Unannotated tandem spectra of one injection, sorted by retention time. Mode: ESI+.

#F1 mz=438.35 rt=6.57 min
81.0706 -- 52.2;
95.0861 -- 100.0;
107.0860 -- 54.8;
109.1017 -- 83.7;
121.1016 -- 66.6;
133.1015 -- 50.7;
135.1171 -- 58.9;
147.1171 -- 44.0;
149.1328 -- 41.0;
159.1172 -- 41.5

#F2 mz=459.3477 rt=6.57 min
85.0654 -- 62.4;
95.0862 -- 65.3;
107.0861 -- 51.8;
109.1017 -- 60.7;
121.1016 -- 62.4;
123.1172 -- 100.0;
135.1173 -- 75.5;
149.1329 -- 52.6;
163.1482 -- 58.2;
399.3273 -- 85.2

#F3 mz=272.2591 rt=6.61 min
55.0550 -- 38.2;
57.0707 -- 51.6;
69.0706 -- 100.0;
71.0863 -- 26.7;
81.0706 -- 32.4;
83.0862 -- 84.4;
95.0861 -- 32.2;
97.1018 -- 57.9;
107.0861 -- 25.3;
109.1015 -- 32.1

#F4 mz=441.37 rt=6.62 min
81.0707 -- 60.0;
95.0864 -- 100.0;
107.0863 -- 69.8;
109.1020 -- 75.4;
121.1019 -- 95.6;
133.1019 -- 61.8;
135.1175 -- 66.1;
147.1175 -- 91.8;
161.1332 -- 61.8;
175.1490 -- 61.5

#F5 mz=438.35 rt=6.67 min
81.0704 -- 60.5;
95.0860 -- 100.0;
107.0859 -- 81.0;
109.1015 -- 83.9;
121.1014 -- 90.5;
133.1013 -- 71.4;
135.1170 -- 66.7;
147.1169 -- 85.4;
161.1326 -- 68.3;
201.1639 -- 61.0

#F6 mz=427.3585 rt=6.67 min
69.0707 -- 33.2;
81.0706 -- 54.3;
95.0862 -- 100.0;
107.0861 -- 50.7;
109.1017 -- 48.5;
119.0860 -- 28.2;
121.1018 -- 48.5;
135.1172 -- 33.2;
149.1329 -- 39.2;
163.1487 -- 33.2

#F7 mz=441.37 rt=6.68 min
69.0707 -- 58.6;
81.0706 -- 62.0;
95.0863 -- 100.0;
107.0862 -- 61.1;
109.1017 -- 72.7;
121.1016 -- 62.5;
133.1015 -- 58.7;
135.1172 -- 57.6;
147.1173 -- 54.1;
161.1328 -- 41.3

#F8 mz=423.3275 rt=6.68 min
81.0706 -- 57.0;
95.0861 -- 100.0;
107.0860 -- 58.8;
109.1017 -- 80.9;
121.1016 -- 70.1;
133.1015 -- 53.2;
135.1171 -- 57.7;
147.1172 -- 50.4;
149.1326 -- 50.8;
159.1172 -- 49.9

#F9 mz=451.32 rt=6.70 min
95.0863 -- 77.9;
107.0861 -- 70.8;
119.0862 -- 74.6;
121.1019 -- 76.0;
133.1017 -- 63.7;
135.1172 -- 62.7;
175.1489 -- 75.8;
187.1488 -- 71.4;
217.1592 -- 100.0;
233.1545 -- 71.9

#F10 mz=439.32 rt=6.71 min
81.0706 -- 53.8;
95.0861 -- 100.0;
107.0861 -- 70.4;
109.1016 -- 80.8;
121.1016 -- 92.8;
123.1172 -- 57.6;
133.1015 -- 67.6;
135.1171 -- 55.4;
147.1171 -- 55.5;
161.1329 -- 53.8

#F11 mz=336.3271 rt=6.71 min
55.0550 -- 32.1;
57.0707 -- 36.5;
67.0550 -- 47.6;
69.0706 -- 77.4;
81.0706 -- 93.1;
83.0862 -- 73.0;
95.0861 -- 100.0;
97.1017 -- 56.0;
109.1017 -- 58.7;
121.1016 -- 31.4

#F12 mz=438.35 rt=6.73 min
81.0706 -- 46.8;
95.0862 -- 100.0;
107.0861 -- 58.3;
109.1017 -- 79.7;
119.0861 -- 42.0;
121.1016 -- 87.2;
123.1173 -- 72.9;
133.1015 -- 57.8;
137.0964 -- 65.2;
147.1171 -- 45.6

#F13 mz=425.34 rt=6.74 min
81.0704 -- 49.0;
95.0860 -- 100.0;
107.0859 -- 61.3;
109.1015 -- 80.8;
119.0858 -- 33.6;
121.1014 -- 66.0;
123.1170 -- 45.7;
133.1014 -- 48.1;
135.1170 -- 48.0;
161.1324 -- 34.2

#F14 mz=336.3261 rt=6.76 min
55.0549 -- 32.9;
57.0706 -- 34.4;
67.0549 -- 45.3;
69.0705 -- 77.0;
81.0704 -- 92.8;
83.0860 -- 67.9;
95.0859 -- 100.0;
97.1016 -- 52.4;
109.1014 -- 61.8;
121.1013 -- 34.0

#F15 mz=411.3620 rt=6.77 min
81.0704 -- 45.0;
95.0860 -- 74.1;
107.0859 -- 70.2;
109.1015 -- 63.5;
121.1014 -- 76.1;
123.1170 -- 51.6;
135.1169 -- 68.4;
149.1326 -- 46.7;
217.1952 -- 100.0;
231.2109 -- 66.8

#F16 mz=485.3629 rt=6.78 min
81.0704 -- 32.0;
95.0861 -- 41.6;
109.1016 -- 39.9;
121.1014 -- 34.5;
133.1013 -- 57.8;
145.1011 -- 34.6;
161.1324 -- 34.6;
187.1486 -- 36.7;
205.1587 -- 42.7;
283.2423 -- 100.0

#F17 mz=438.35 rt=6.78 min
95.0860 -- 100.0;
107.0859 -- 68.1;
109.1016 -- 71.9;
121.1015 -- 85.6;
133.1014 -- 62.1;
135.1170 -- 70.8;
147.1170 -- 79.3;
161.1326 -- 74.0;
175.1483 -- 63.7;
203.1797 -- 95.9

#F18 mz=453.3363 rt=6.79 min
81.0704 -- 100.0;
95.0859 -- 53.4;
107.0858 -- 28.7;
109.1015 -- 26.2;
121.1012 -- 29.7;
133.1012 -- 35.3;
145.1011 -- 27.7;
159.1167 -- 25.4;
293.2257 -- 30.2;
305.2264 -- 37.0

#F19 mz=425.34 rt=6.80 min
81.0706 -- 46.4;
95.0861 -- 100.0;
107.0860 -- 64.6;
109.1016 -- 86.6;
119.0859 -- 43.0;
121.1016 -- 76.4;
133.1014 -- 69.1;
135.1168 -- 53.2;
161.1329 -- 47.9;
201.1637 -- 50.2

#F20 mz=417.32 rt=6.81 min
81.0706 -- 24.6;
95.0861 -- 26.7;
98.0969 -- 24.8;
109.1016 -- 25.0;
121.1016 -- 31.7;
135.0807 -- 31.3;
149.0964 -- 31.0;
159.1171 -- 27.1;
199.1485 -- 26.7;
417.3159 -- 100.0

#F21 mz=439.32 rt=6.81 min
69.0705 -- 15.3;
81.0705 -- 70.2;
95.0861 -- 100.0;
107.0861 -- 17.1;
109.1017 -- 49.0;
121.1015 -- 18.1;
123.1172 -- 47.0;
135.1171 -- 15.7;
137.1328 -- 88.4;
213.1643 -- 19.5

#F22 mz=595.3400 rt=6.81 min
480.2187 -- 20.7;
494.2333 -- 7.0;
495.2420 -- 35.0;
496.2487 -- 21.5;
511.2731 -- 75.4;
512.2763 -- 11.9;
529.2840 -- 100.0;
530.2874 -- 15.6;
531.2999 -- 46.5;
532.3045 -- 6.6

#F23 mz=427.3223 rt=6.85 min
81.0706 -- 62.1;
95.0862 -- 100.0;
107.0862 -- 77.2;
109.1018 -- 85.4;
121.1017 -- 87.8;
123.1175 -- 52.6;
133.1017 -- 68.0;
135.1173 -- 64.2;
147.1173 -- 60.9;
161.1330 -- 50.9

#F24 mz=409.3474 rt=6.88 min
95.0861 -- 100.0;
107.0860 -- 67.5;
109.1016 -- 68.8;
119.0859 -- 57.3;
121.1015 -- 73.7;
133.1014 -- 63.3;
135.1170 -- 59.5;
147.1170 -- 55.6;
201.1640 -- 72.0;
203.1797 -- 66.3

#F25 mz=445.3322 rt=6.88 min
63.9806 -- 55.2;
85.0656 -- 54.1;
95.0862 -- 60.6;
107.0862 -- 55.7;
109.1020 -- 49.6;
119.0864 -- 42.8;
121.1019 -- 100.0;
147.1175 -- 46.4;
149.1329 -- 59.1;
173.1332 -- 52.8

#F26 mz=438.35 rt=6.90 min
81.0706 -- 62.9;
95.0862 -- 100.0;
107.0862 -- 44.5;
109.1018 -- 67.0;
121.1018 -- 52.5;
123.1173 -- 46.9;
133.1017 -- 41.0;
135.1172 -- 46.9;
137.1329 -- 47.9;
149.1329 -- 37.2

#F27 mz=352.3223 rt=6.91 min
57.0708 -- 25.7;
67.0550 -- 59.0;
69.0707 -- 22.0;
71.0863 -- 28.3;
81.0706 -- 100.0;
83.0863 -- 22.3;
95.0862 -- 95.8;
97.1019 -- 16.1;
109.1018 -- 49.2;
123.1174 -- 26.8

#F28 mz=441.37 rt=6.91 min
81.0706 -- 65.6;
95.0861 -- 100.0;
107.0860 -- 65.1;
109.1017 -- 86.6;
121.1016 -- 79.9;
133.1015 -- 82.2;
135.1170 -- 64.5;
147.1172 -- 57.1;
159.1172 -- 63.1;
221.1541 -- 63.0

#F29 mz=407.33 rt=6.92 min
81.0705 -- 70.7;
95.0860 -- 100.0;
107.0859 -- 55.5;
109.1015 -- 68.2;
121.1014 -- 64.3;
133.1013 -- 52.8;
135.1169 -- 55.1;
145.1013 -- 52.3;
187.1483 -- 65.1;
201.1639 -- 78.9

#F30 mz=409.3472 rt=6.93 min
95.0861 -- 100.0;
107.0861 -- 52.9;
109.1016 -- 66.2;
121.1015 -- 63.4;
133.1014 -- 53.9;
135.1171 -- 58.3;
161.1328 -- 57.7;
189.1642 -- 51.4;
201.1640 -- 60.2;
203.1800 -- 60.4

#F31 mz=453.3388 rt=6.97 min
95.0864 -- 22.7;
133.1018 -- 30.9;
135.1174 -- 25.4;
145.1018 -- 35.9;
159.1176 -- 32.9;
161.1331 -- 28.0;
173.1335 -- 25.6;
175.1489 -- 25.9;
203.1439 -- 100.0;
217.1597 -- 44.2

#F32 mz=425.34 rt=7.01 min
69.0708 -- 36.5;
81.0708 -- 62.5;
95.0864 -- 100.0;
107.0864 -- 44.2;
109.1020 -- 63.6;
121.1020 -- 49.3;
123.1175 -- 39.0;
135.1174 -- 37.4;
137.1332 -- 53.8;
147.1175 -- 33.2

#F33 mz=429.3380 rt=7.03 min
69.0706 -- 49.2;
81.0706 -- 48.0;
95.0861 -- 100.0;
107.0861 -- 53.8;
109.1017 -- 71.0;
121.1017 -- 94.9;
123.1172 -- 48.3;
135.1171 -- 81.9;
153.1277 -- 69.2;
181.1226 -- 62.0

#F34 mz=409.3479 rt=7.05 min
81.0706 -- 56.6;
95.0862 -- 100.0;
107.0862 -- 80.2;
109.1017 -- 78.3;
121.1017 -- 94.5;
133.1017 -- 53.7;
135.1172 -- 81.9;
149.1328 -- 53.0;
161.1328 -- 53.9;
177.1644 -- 54.0

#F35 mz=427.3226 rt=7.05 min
81.0706 -- 100.0;
93.0706 -- 34.6;
95.0862 -- 48.0;
107.0861 -- 49.4;
109.1018 -- 36.2;
121.1017 -- 81.4;
133.1016 -- 45.1;
135.1173 -- 37.6;
161.1329 -- 46.3;
175.1487 -- 47.1

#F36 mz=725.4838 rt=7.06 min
64.0114 -- 16.5;
109.1021 -- 1.6;
205.1958 -- 2.0;
309.2046 -- 7.2;
343.2475 -- 1.9;
365.2325 -- 7.3;
383.2410 -- 38.5;
384.2444 -- 2.2;
439.2670 -- 22.2;
725.4823 -- 100.0

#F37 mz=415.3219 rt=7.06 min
85.0655 -- 97.4;
95.0861 -- 100.0;
107.0860 -- 85.2;
109.1016 -- 71.1;
121.1015 -- 90.5;
123.1171 -- 54.7;
149.1328 -- 53.5;
163.1483 -- 67.1;
177.1641 -- 96.6;
187.1486 -- 53.3

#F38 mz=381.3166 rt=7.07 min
81.0706 -- 72.9;
95.0862 -- 91.5;
107.0862 -- 66.7;
109.1017 -- 71.9;
121.1018 -- 69.6;
133.1016 -- 93.8;
147.1173 -- 62.5;
149.1329 -- 62.0;
161.1330 -- 64.7;
203.1800 -- 100.0

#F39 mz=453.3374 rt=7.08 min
81.0711 -- 95.5;
95.0867 -- 70.2;
107.0868 -- 78.9;
121.1024 -- 71.8;
133.1024 -- 96.9;
135.1180 -- 63.0;
175.1496 -- 100.0;
187.1499 -- 76.1;
201.1656 -- 91.4;
295.2445 -- 71.4

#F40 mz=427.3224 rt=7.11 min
81.0705 -- 100.0;
93.0705 -- 36.9;
95.0860 -- 50.5;
107.0859 -- 53.2;
109.1015 -- 35.3;
121.1014 -- 92.5;
133.1013 -- 41.4;
149.1325 -- 34.6;
161.1327 -- 49.7;
175.1483 -- 42.1

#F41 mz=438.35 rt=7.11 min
81.0704 -- 76.6;
95.0860 -- 100.0;
107.0859 -- 69.2;
109.1015 -- 69.0;
121.1014 -- 66.5;
133.1013 -- 60.9;
135.1170 -- 58.1;
147.1169 -- 57.0;
201.1639 -- 55.4;
203.1796 -- 62.5

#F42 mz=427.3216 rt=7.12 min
81.0706 -- 100.0;
93.0705 -- 35.0;
95.0861 -- 60.3;
107.0861 -- 55.9;
109.1017 -- 40.8;
121.1016 -- 88.8;
133.1015 -- 45.8;
135.1172 -- 32.8;
161.1328 -- 41.1;
175.1485 -- 33.6

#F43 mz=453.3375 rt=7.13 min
81.0706 -- 100.0;
95.0861 -- 72.7;
107.0860 -- 64.8;
109.1017 -- 56.5;
121.1016 -- 68.7;
133.1015 -- 70.6;
135.1171 -- 52.8;
173.1328 -- 51.8;
175.1485 -- 69.5;
323.2377 -- 56.1

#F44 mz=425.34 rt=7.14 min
95.0862 -- 100.0;
107.0862 -- 64.2;
109.1017 -- 66.9;
121.1017 -- 78.3;
133.1016 -- 76.0;
135.1172 -- 71.2;
147.1172 -- 59.6;
149.1329 -- 66.7;
161.1329 -- 68.6;
187.1486 -- 60.1

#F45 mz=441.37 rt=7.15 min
81.0708 -- 83.2;
93.0708 -- 48.6;
95.0864 -- 100.0;
107.0864 -- 66.3;
109.1020 -- 83.4;
121.1020 -- 99.5;
133.1019 -- 65.6;
135.1175 -- 64.9;
147.1176 -- 53.7;
201.1650 -- 46.9

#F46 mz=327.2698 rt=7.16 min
81.0707 -- 90.3;
93.0707 -- 77.8;
95.0863 -- 97.0;
105.0706 -- 52.0;
107.0863 -- 77.1;
109.1019 -- 100.0;
121.1019 -- 88.4;
135.1175 -- 62.6;
145.1018 -- 52.2;
309.2589 -- 55.7

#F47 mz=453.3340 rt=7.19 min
81.0705 -- 68.0;
95.0860 -- 100.0;
107.0859 -- 71.3;
109.1017 -- 72.6;
121.1016 -- 87.9;
133.1016 -- 74.3;
173.1326 -- 71.1;
175.1481 -- 75.9;
217.1592 -- 90.6;
453.3392 -- 64.7

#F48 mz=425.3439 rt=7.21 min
81.0707 -- 66.6;
95.0862 -- 100.0;
107.0862 -- 90.3;
109.1018 -- 67.4;
121.1018 -- 93.1;
133.1017 -- 81.4;
135.1173 -- 80.3;
147.1171 -- 69.6;
149.1330 -- 68.9;
161.1330 -- 69.0

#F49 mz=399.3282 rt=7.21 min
81.0706 -- 98.9;
95.0862 -- 58.7;
107.0862 -- 64.3;
109.1018 -- 83.6;
121.1018 -- 54.6;
133.1016 -- 74.0;
135.1173 -- 43.9;
147.1172 -- 50.1;
175.1487 -- 49.2;
269.2272 -- 100.0

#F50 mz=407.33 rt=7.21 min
81.0706 -- 64.6;
95.0862 -- 100.0;
107.0862 -- 67.9;
109.1018 -- 65.8;
121.1017 -- 75.5;
133.1016 -- 57.8;
135.1172 -- 76.8;
149.1329 -- 49.1;
187.1486 -- 65.4;
407.3349 -- 56.5

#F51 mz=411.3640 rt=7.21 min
81.0707 -- 72.0;
95.0863 -- 100.0;
107.0862 -- 58.9;
109.1018 -- 88.5;
121.1017 -- 57.9;
123.1174 -- 58.8;
135.1173 -- 52.7;
165.1281 -- 60.5;
189.1644 -- 41.4;
203.1804 -- 44.1

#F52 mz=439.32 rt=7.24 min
81.0706 -- 62.6;
95.0861 -- 100.0;
107.0861 -- 68.1;
109.1017 -- 75.9;
121.1016 -- 91.7;
133.1015 -- 60.0;
135.0809 -- 69.6;
135.1171 -- 73.0;
147.1172 -- 60.6;
149.1328 -- 60.5

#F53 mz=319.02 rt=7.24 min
64.0163 -- 5.0;
118.0419 -- 3.7;
155.0010 -- 2.8;
182.9955 -- 6.7;
192.9796 -- 10.6;
210.9905 -- 100.0;
211.9943 -- 5.2;
224.9697 -- 4.9;
229.0012 -- 7.4;
234.0066 -- 12.1

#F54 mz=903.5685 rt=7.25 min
322.1634 -- 7.4;
350.1945 -- 8.0;
549.3162 -- 53.4;
550.3201 -- 8.4;
567.3270 -- 16.0;
577.3471 -- 13.1;
676.4158 -- 10.5;
776.4687 -- 36.7;
777.4737 -- 10.1;
903.5687 -- 100.0

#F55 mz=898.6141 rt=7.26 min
100.1126 -- 61.6;
168.1023 -- 7.3;
172.1336 -- 16.4;
182.1181 -- 28.4;
200.1286 -- 16.6;
200.1650 -- 22.9;
210.1494 -- 100.0;
228.1600 -- 35.8;
300.1812 -- 12.5;
328.2125 -- 8.1

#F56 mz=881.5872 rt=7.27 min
100.1124 -- 86.1;
168.1019 -- 10.7;
172.1332 -- 20.8;
182.1177 -- 26.5;
200.1281 -- 15.9;
200.1646 -- 25.7;
210.1489 -- 100.0;
228.1594 -- 29.5;
300.1805 -- 11.0;
328.2122 -- 6.9

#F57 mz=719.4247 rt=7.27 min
94.0268 -- 1.9;
159.0762 -- 0.5;
163.0480 -- 1.4;
301.1773 -- 0.5;
344.2202 -- 0.5;
370.1992 -- 7.3;
441.2362 -- 19.9;
442.2400 -- 2.5;
719.4241 -- 100.0

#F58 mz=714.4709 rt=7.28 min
72.0451 -- 2.7;
107.0494 -- 4.4;
141.0661 -- 15.2;
149.0600 -- 3.0;
159.0768 -- 100.0;
160.0806 -- 7.6;
219.1749 -- 3.5;
307.1295 -- 46.3;
308.1326 -- 10.7;
325.1404 -- 4.4

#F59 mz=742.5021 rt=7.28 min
95.0864 -- 3.3;
141.0663 -- 16.8;
159.0769 -- 100.0;
225.9780 -- 13.7;
237.9779 -- 4.0;
276.9871 -- 5.1;
307.1295 -- 70.7;
308.1340 -- 4.0;
325.1413 -- 10.1;
455.1829 -- 4.2

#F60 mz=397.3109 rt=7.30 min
57.0707 -- 94.1;
81.0706 -- 100.0;
95.0861 -- 28.7;
107.0860 -- 45.7;
109.1017 -- 35.6;
121.1016 -- 32.2;
133.1014 -- 30.1;
175.1484 -- 34.3;
267.2111 -- 34.5;
285.2219 -- 65.1

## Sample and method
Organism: Euphorbiaceae
Mass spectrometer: Q-Exactive Plus
Preparation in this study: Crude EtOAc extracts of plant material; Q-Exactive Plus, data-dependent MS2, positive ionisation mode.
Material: plant crude extract
Method: Q-Exactive Plus, ddMS2, positive mode
Setting: New Caledonia
Extract: ethyl acetate
Dataset: New Caledonian Euphorbiaceae part1
Keywords: euphorbiaceae, new-caledonia
